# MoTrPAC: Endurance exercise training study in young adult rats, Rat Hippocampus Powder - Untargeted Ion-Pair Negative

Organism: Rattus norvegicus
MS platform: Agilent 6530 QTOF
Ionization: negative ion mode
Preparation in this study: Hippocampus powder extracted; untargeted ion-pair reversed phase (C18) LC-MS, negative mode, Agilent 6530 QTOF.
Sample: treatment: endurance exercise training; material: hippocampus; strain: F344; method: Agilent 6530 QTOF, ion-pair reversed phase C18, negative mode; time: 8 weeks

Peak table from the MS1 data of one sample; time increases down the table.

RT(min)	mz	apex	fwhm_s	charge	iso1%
9.00	677.090	2.8e3	12	-	-
9.00	974.204	2.0e3	12	1	50
9.00	1024.154	2.0e3	5	-	-
9.00	984.164	1.9e3	4	-	-
9.00	996.179	1.7e3	10	1	46
9.00	762.065	1.7e3	6	-	-
9.00	445.981	1.5e3	12	-	-
9.00	1018.151	1.4e3	4	-	-
9.00	328.048	1.3e3	6	-	-
9.01	306.077	3.4e3	6	-	-
9.01	671.077	2.5e3	12	1	45
9.01	753.085	1.9e3	13	-	-
9.01	961.199	1.8e3	10	-	-
9.01	733.051	1.6e3	11	-	-
9.01	871.173	1.2e3	6	-	-
9.03	960.208	3.7e3	10	-	-
9.03	1101.741	2.1e3	8	2	71
9.03	939.702	1.5e3	7	-	-
9.03	948.176	1.4e3	8	1	72
9.05	731.103	2.0e3	12	1	37
9.05	1090.752	1.5e3	7	2	99
9.05	482.103	1.4e3	8	-	-
9.06	261.073	4.4e3	8	-	-
9.06	844.358	2.8e3	9	1	56
9.06	1055.268	1.3e3	5	2	102
9.06	947.181	1.2e3	9	-	-
9.08	667.064	4.3e3	9	1	35
9.08	275.089	4.2e3	5	-	-
9.08	652.171	3.3e3	9	1	29
9.08	928.211	1.9e3	6	-	-
9.08	909.222	1.5e3	6	1	56
9.08	918.206	1.4e3	4	-	-
9.08	970.159	1.1e3	10	-	-
9.10	247.057	3.2e3	6	-	-
9.10	773.197	2.3e3	7	1	37
9.10	395.087	1.8e3	5	-	-
9.10	931.202	1.5e3	7	1	50
9.10	802.311	1.4e3	9	1	53
9.10	939.203	1.3e3	8	-	-
9.11	1007.241	1.7e3	6	-	-
9.11	661.126	1.6e3	7	-	-
9.11	1029.220	1.3e3	5	-	-
9.11	895.204	1.3e3	8	-	-
9.13	881.190	2.1e3	7	1	47
9.13	903.173	1.8e3	7	1	37
9.13	497.101	1.2e3	16	-	-
9.16	117.020	4.5e3	8	-	-
9.16	1038.021	3.6e3	8	1	31
9.16	279.010	2.5e3	7	-	-
9.16	756.054	1.2e3	8	-	-
9.18	391.019	1.2e3	5	-	-
9.18	1170.201	1.2e3	7	1	46
9.20	397.036	2.4e3	7	-	-
9.20	564.064	1.8e3	7	-	-
9.20	1148.220	1.2e3	4	1	82
9.23	1055.196	3.1e3	5	1	34
9.23	304.062	2.5e3	5	1	22
9.23	866.144	2.4e3	7	1	31
9.23	1033.214	2.2e3	5	1	44
9.23	1077.180	1.6e3	5	-	-
9.23	790.109	1.4e3	5	-	-
9.23	621.044	1.2e3	6	-	-
9.25	844.161	4.3e3	7	1	46
9.25	632.100	2.5e3	4	-	-
9.25	557.092	2.4e3	6	-	-
9.25	769.093	2.2e3	4	-	-
9.25	654.082	2.0e3	6	-	-
9.25	421.064	1.9e3	6	-	-
9.25	865.120	1.4e3	4	-	-
9.25	210.028	1.4e3	4	-	-
9.25	791.072	1.4e3	5	-	-
9.25	558.056	1.2e3	7	-	-
9.25	676.063	1.2e3	5	-	-
9.25	761.042	1.1e3	4	-	-
9.26	236.024	4.4e3	5	-	-
9.26	1057.193	4.2e3	5	1	31
9.26	1035.210	2.7e3	4	1	46
9.26	768.126	2.2e3	7	-	-
9.26	443.045	1.4e3	5	-	-
9.26	888.123	1.2e3	8	-	-
9.28	61.989	4.5e3	7	-	-
9.28	868.139	3.6e3	6	1	28
9.28	1079.175	3.0e3	4	1	40
9.28	1101.155	2.0e3	3	-	-
9.28	931.134	2.0e3	4	-	-
9.28	783.094	1.9e3	5	-	-
9.28	953.118	1.8e3	4	-	-
9.28	404.149	1.6e3	5	-	-
9.28	862.129	1.1e3	6	-	-
9.30	720.100	3.6e3	5	-	-
9.30	322.044	3.0e3	5	-	-
9.30	717.125	2.8e3	4	1	45
9.30	982.179	1.5e3	6	1	33
9.30	805.074	1.4e3	4	-	-
9.30	711.105	1.2e3	6	-	-
9.31	815.105	4.8e3	5	1	38
9.31	711.030	3.9e3	4	-	-
9.31	798.065	3.4e3	5	1	32
9.31	820.048	1.7e3	6	-	-
9.31	973.112	1.3e3	4	-	-
9.33	672.007	4.9e3	4	-	-
9.33	951.133	2.2e3	5	1	62
9.33	669.033	2.2e3	4	-	-
9.33	1197.046	2.0e3	7	1	62
9.33	683.163	1.5e3	5	-	-
9.33	705.013	1.1e3	4	-	-
9.34	1175.067	4.9e3	7	1	39
9.34	133.014	3.0e3	5	-	-
9.34	1191.032	1.5e3	6	-	-
9.34	912.114	1.3e3	13	-	-
9.34	806.103	1.3e3	5	1	39
9.34	934.096	1.2e3	9	1	38
9.36	1177.196	1.9e3	8	1	50
9.36	1169.052	1.2e3	7	-	-
9.38	981.088	3.9e3	9	1	33
9.38	823.082	2.4e3	6	1	32
9.38	664.972	2.0e3	5	-	-
9.38	726.032	1.3e3	7	-	-
9.38	1003.073	1.1e3	4	-	-
9.39	1010.075	1.2e3	6	-	-
9.41	778.046	2.7e3	8	1	37
9.43	819.073	4.5e3	8	-	-
9.43	994.117	2.8e3	7	1	46
9.43	1142.118	1.3e3	5	1	36
9.44	1095.045	5.0e3	10	-	-
9.44	841.059	2.9e3	8	-	-
9.44	1016.099	2.4e3	9	1	47
9.44	614.127	2.0e3	4	-	-
9.44	975.116	1.5e3	12	-	-
9.44	1036.316	1.2e3	7	-	-
9.46	346.056	3.3e3	17	-	-
9.46	931.160	3.0e3	5	1	31
9.46	953.133	2.8e3	10	1	52
9.46	742.114	2.7e3	7	-	-
9.46	755.109	1.7e3	7	-	-
9.46	890.137	1.3e3	11	-	-
9.46	847.067	1.2e3	4	-	-
9.46	259.021	1.2e3	6	-	-
9.46	284.089	1.1e3	7	-	-
9.48	521.106	4.9e3	12	1	23
9.48	1038.081	1.7e3	8	1	48
9.48	732.067	1.6e3	7	1	48
9.49	499.130	3.7e3	5	1	34
9.49	580.056	2.6e3	9	1	39
9.49	546.107	1.5e3	8	1	35
9.49	477.147	1.3e3	6	-	-
9.51	387.044	3.4e3	11	-	-
9.51	759.114	1.9e3	9	1	46
9.51	88.041	1.7e3	10	-	-
9.51	718.142	1.5e3	7	-	-
9.53	1004.116	4.5e3	6	1	45
9.53	937.148	1.8e3	7	-	-
9.53	740.116	1.6e3	8	1	58
9.53	710.043	1.5e3	9	-	-
9.53	935.137	1.4e3	6	-	-
9.53	929.053	1.4e3	5	-	-
9.53	491.028	1.4e3	6	-	-
9.53	645.093	1.4e3	4	-	-
9.53	1040.054	1.3e3	5	-	-
9.53	458.101	1.2e3	7	-	-
9.53	1156.141	1.2e3	5	-	-
9.53	913.159	1.1e3	5	-	-
9.53	831.076	1.1e3	6	-	-
9.54	1028.107	4.5e3	5	1	29
9.54	1000.111	3.7e3	5	1	49
9.54	1026.098	3.0e3	5	1	33
9.54	130.051	2.4e3	13	-	-
9.54	505.062	2.3e3	7	1	20
9.54	543.088	2.0e3	12	-	-
9.54	998.101	1.5e3	6	-	-
9.54	905.132	1.4e3	13	1	37
9.54	1096.048	1.4e3	7	-	-
9.54	907.075	1.3e3	6	-	-
9.54	823.053	1.3e3	6	-	-
9.54	654.128	1.3e3	6	-	-
9.54	481.051	1.2e3	7	-	-
9.56	435.119	3.7e3	7	-	-
9.56	612.064	2.4e3	7	-	-
9.56	708.106	2.3e3	8	1	28
9.56	1177.155	2.1e3	6	1	58
9.56	409.022	1.6e3	8	-	-
9.56	582.115	1.2e3	5	-	-
9.56	457.102	1.1e3	7	-	-
9.58	456.049	4.5e3	7	1	17
9.58	415.036	4.1e3	8	-	-
9.58	653.080	2.8e3	5	-	-
9.58	610.058	1.9e3	6	-	-
9.58	478.031	1.8e3	6	-	-
9.59	675.060	2.3e3	6	-	-
9.59	673.054	1.8e3	8	-	-
9.59	415.097	1.6e3	9	-	-
9.59	618.087	1.4e3	4	-	-
9.59	218.067	1.2e3	4	-	-
9.59	697.043	1.2e3	5	-	-
9.61	1147.142	2.4e3	5	-	-
9.61	1169.125	2.2e3	7	-	-
9.61	974.109	1.7e3	6	-	-
9.61	996.087	1.5e3	5	-	-
9.61	402.011	1.1e3	13	-	-
9.63	777.076	4.3e3	6	1	50
9.63	392.113	2.4e3	5	-	-
9.63	497.101	1.9e3	7	-	-
9.63	961.084	1.9e3	5	-	-
9.63	662.047	1.9e3	9	-	-
9.63	927.110	1.4e3	7	-	-
9.63	928.105	1.4e3	4	-	-
9.63	799.058	1.3e3	6	-	-
9.63	404.149	1.2e3	7	-	-
9.63	799.116	1.1e3	6	-	-
9.64	856.071	4.2e3	5	1	27
9.64	665.023	3.9e3	7	-	-
9.64	1084.090	3.0e3	6	1	43
9.64	1183.080	3.0e3	7	1	55
9.64	1106.072	2.1e3	5	1	52
9.64	659.113	1.9e3	7	1	42
9.64	1177.067	1.9e3	4	-	-
9.64	963.151	1.6e3	4	-	-
9.64	1155.091	1.3e3	6	-	-
9.64	576.074	1.2e3	7	-	-
9.64	906.122	1.2e3	7	-	-
9.66	834.089	5.3e3	5	1	30
9.66	788.069	4.3e3	6	1	43
9.66	682.128	3.4e3	13	1	37
9.66	983.996	3.3e3	10	-	-
9.66	878.051	2.1e3	6	1	34
9.66	275.017	1.7e3	6	-	-
9.66	939.106	1.5e3	7	1	50
9.66	832.035	1.4e3	4	-	-
9.68	718.041	4.7e3	5	1	29
9.68	207.015	4.3e3	7	-	-
9.68	1130.074	3.5e3	6	1	34
9.68	810.050	3.0e3	6	1	40
9.68	1152.055	2.2e3	6	1	46
9.68	1067.035	2.0e3	6	-	-
9.68	672.022	2.0e3	7	-	-
9.68	138.971	1.8e3	6	-	-
9.68	709.033	1.6e3	8	-	-
9.68	547.004	1.6e3	8	-	-
9.68	917.124	1.5e3	7	1	48
9.68	847.103	1.3e3	5	-	-
9.68	845.038	1.2e3	6	-	-
9.68	1039.040	1.2e3	7	1	75
9.68	985.049	1.1e3	6	-	-
9.69	1108.092	5.0e3	6	-	-
9.69	962.067	3.7e3	6	1	62
9.69	135.030	1.9e3	8	-	-
9.69	740.024	1.8e3	7	1	43
9.69	762.004	1.3e3	5	-	-
9.71	929.007	4.4e3	6	1	39
9.71	464.000	4.2e3	6	-	-
9.71	801.076	2.1e3	8	-	-
9.71	548.980	2.0e3	6	-	-
9.71	950.989	1.5e3	6	1	44
9.71	1006.029	1.4e3	5	-	-
9.71	639.047	1.4e3	9	1	43
9.71	823.060	1.3e3	6	-	-
9.71	679.019	1.2e3	7	-	-
9.71	828.980	1.1e3	5	-	-
9.73	868.001	5.2e3	6	1	29
9.73	526.996	3.5e3	6	-	-
9.73	678.097	3.3e3	6	-	-
9.73	146.966	2.6e3	7	-	-
9.73	889.982	2.4e3	6	-	-
9.73	806.997	2.1e3	4	-	-
9.73	160.044	1.6e3	4	-	-
9.73	424.978	1.6e3	6	-	-
9.73	487.974	1.4e3	7	-	-
9.74	504.077	4.8e3	7	1	22
9.74	694.127	1.2e3	11	-	-
9.76	59.015	2.6e3	9	-	-
9.76	137.038	1.5e3	4	-	-
9.76	119.036	1.4e3	8	-	-
9.76	583.949	1.1e3	4	-	-
9.78	1185.091	4.6e3	5	1	52
9.78	369.276	1.8e3	8	-	-
9.78	561.967	1.5e3	5	-	-
9.78	708.143	1.5e3	6	-	-
9.78	849.026	1.4e3	5	-	-
9.78	659.934	1.4e3	5	-	-
9.78	984.998	1.3e3	18	-	-
9.79	827.048	3.2e3	6	1	27
9.79	507.140	3.2e3	5	1	35
9.79	539.986	2.1e3	6	-	-
9.79	605.107	1.9e3	5	-	-
9.79	306.077	1.2e3	6	-	-
9.81	959.984	4.9e3	5	1	33
9.81	938.001	3.5e3	4	-	-
9.81	357.090	1.3e3	6	-	-
9.83	696.144	5.1e3	10	1	27
9.83	1107.141	4.5e3	5	1	39
9.83	806.048	4.0e3	4	-	-
9.83	904.015	3.5e3	4	-	-
9.83	1068.117	2.1e3	4	-	-
9.83	800.035	1.2e3	4	-	-
9.84	1104.047	3.0e3	5	-	-
9.84	1180.028	2.1e3	4	-	-
9.84	1129.116	1.7e3	6	-	-
9.84	1147.048	1.5e3	4	-	-
9.86	1048.076	4.4e3	4	1	31
9.86	798.932	3.9e3	5	-	-
9.86	820.919	2.1e3	4	-	-
9.86	1135.106	1.5e3	12	1	58
9.86	1102.081	1.5e3	4	-	-
9.86	545.973	1.4e3	8	-	-
9.86	1189.113	1.4e3	4	-	-
9.86	1002.097	1.4e3	4	-	-
9.86	1045.139	1.3e3	4	-	-
9.86	458.936	1.3e3	7	-	-
9.86	662.101	1.3e3	8	-	-
9.88	722.949	3.0e3	8	-	-
9.88	436.957	2.6e3	5	-	-
9.88	641.206	2.2e3	8	-	-
9.88	1169.088	1.7e3	9	1	42
9.88	1010.134	1.3e3	4	-	-
9.88	1084.928	1.2e3	6	-	-
9.88	742.990	1.1e3	10	-	-
9.89	523.990	5.1e3	8	-	-
9.89	685.005	5.0e3	6	-	-
9.89	782.014	3.4e3	5	-	-
9.89	885.967	3.3e3	7	-	-
9.89	345.009	3.2e3	6	-	-
9.89	720.012	3.2e3	8	-	-
9.89	912.073	2.8e3	8	-	-
9.89	1046.980	2.8e3	6	-	-
9.89	1143.974	2.0e3	7	1	58
9.89	1134.014	1.8e3	6	-	-
9.89	1056.932	1.7e3	5	-	-
9.89	360.971	1.5e3	11	-	-
9.89	706.987	1.4e3	7	-	-
9.89	907.950	1.3e3	9	-	-
9.89	716.935	1.3e3	6	-	-
9.91	428.027	5.1e3	8	-	-
9.91	781.037	2.8e3	8	-	-
9.91	441.041	2.2e3	7	-	-
9.91	807.044	2.1e3	11	-	-
9.91	905.962	2.0e3	6	-	-
9.91	803.974	1.9e3	8	-	-
9.91	1112.032	1.8e3	6	-	-
9.91	1000.110	1.4e3	8	-	-
9.91	739.004	1.2e3	9	-	-
9.93	686.052	4.5e3	6	-	-
9.94	1158.928	1.9e3	6	-	-
9.96	789.002	5.0e3	9	1	46
9.96	1158.005	4.7e3	7	-	-
9.96	368.999	3.4e3	7	-	-
9.96	999.109	3.3e3	7	-	-
9.96	868.070	2.4e3	8	-	-
9.96	1136.026	2.2e3	9	1	24
9.96	681.072	2.2e3	8	-	-
9.96	831.966	1.8e3	10	-	-
9.96	1171.957	1.8e3	7	-	-
9.96	1070.974	1.8e3	7	-	-
9.96	891.899	1.1e3	6	-	-
9.98	1175.036	5.0e3	4	1	45
9.98	1088.004	4.9e3	7	-	-
9.98	693.000	4.4e3	7	-	-
9.98	818.009	3.8e3	7	-	-
9.98	730.977	2.6e3	6	-	-
9.98	869.048	2.5e3	14	-	-
9.98	1120.030	2.4e3	6	1	38
9.98	552.998	2.0e3	6	-	-
9.98	773.083	1.5e3	13	-	-
9.98	893.898	1.4e3	4	-	-
9.98	978.932	1.3e3	5	1	71
9.99	1197.019	4.4e3	4	1	41
9.99	682.956	2.5e3	5	-	-
9.99	642.964	2.0e3	5	-	-
9.99	1131.969	1.9e3	5	-	-
9.99	891.015	1.4e3	5	-	-
9.99	1069.993	1.1e3	5	-	-
9.99	673.969	1.1e3	7	-	-
9.99	1143.012	1.1e3	8	-	-
10.01	769.991	4.4e3	6	1	34
10.01	530.007	2.7e3	13	1	28
10.01	532.982	2.3e3	18	-	-
10.01	670.960	2.0e3	9	1	33
10.01	791.973	1.6e3	6	-	-
10.01	1133.000	1.4e3	6	-	-
10.01	320.977	1.4e3	4	-	-
10.01	674.986	1.3e3	5	-	-
10.01	683.995	1.2e3	7	-	-
10.01	558.063	1.2e3	5	-	-
10.03	405.029	3.3e3	6	-	-
10.03	518.086	2.1e3	8	-	-
10.03	802.016	1.8e3	6	1	46
10.03	513.005	1.6e3	5	-	-
10.03	683.215	1.3e3	7	-	-
10.04	674.084	2.2e3	6	-	-
10.04	540.059	1.2e3	8	-	-
10.08	662.157	2.8e3	7	-	-
10.09	604.106	1.7e3	7	-	-
10.09	761.581	1.4e3	23	-	-
10.09	916.212	1.4e3	7	1	43
10.11	611.145	3.1e3	31	-	-
10.11	720.143	1.3e3	7	-	-
10.14	954.999	1.2e3	6	-	-
10.16	803.840	1.2e3	21	-	-
10.19	700.967	4.0e3	7	1	21
10.19	390.116	1.8e3	9	-	-
10.19	744.932	1.6e3	7	-	-
